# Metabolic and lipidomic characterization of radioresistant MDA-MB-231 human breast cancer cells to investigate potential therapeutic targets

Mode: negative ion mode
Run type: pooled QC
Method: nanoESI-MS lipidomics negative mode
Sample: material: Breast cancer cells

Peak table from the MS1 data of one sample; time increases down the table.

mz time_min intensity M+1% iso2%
1038.6 0.30 2.6e3 - -
1041.0 0.30 2.4e3 83 -
837.2 0.30 2.4e3 - -
819.1 0.30 2.2e3 - -
548.1 0.30 1.8e3 - -
1044.4 0.30 1.6e3 - -
1084.7 0.30 1.6e3 - -
887.8 0.30 4.7e3 67 -
540.1 0.30 3.3e3 - -
618.2 0.30 3.1e3 - -
781.7 0.30 2.0e3 - -
1079.7 0.30 2.0e3 - -
627.2 0.30 1.7e3 - -
613.1 0.30 4.1e3 - -
615.4 0.30 3.0e3 - -
1063.0 0.30 2.4e3 82 -
598.5 0.30 2.2e3 - -
619.0 0.30 2.1e3 - -
621.5 0.30 1.9e3 - -
523.2 0.30 1.8e3 - -
1089.3 0.30 1.6e3 - -
660.3 0.30 1.6e3 - -
784.7 0.31 4.0e3 - -
630.9 0.31 2.9e3 - -
624.4 0.31 2.8e3 - -
833.2 0.31 2.7e3 - -
831.3 0.31 2.2e3 - -
522.9 0.31 1.9e3 - -
1029.8 0.31 1.7e3 - -
748.5 0.31 4.8e3 - -
597.5 0.31 2.5e3 - -
1084.0 0.31 2.0e3 84 -
1090.7 0.31 1.8e3 - -
580.2 0.31 4.1e3 - -
888.2 0.31 3.1e3 - -
639.8 0.31 3.0e3 - -
614.6 0.31 2.7e3 - -
750.5 0.31 2.4e3 - -
622.0 0.31 2.3e3 - -
721.5 0.31 2.1e3 - -
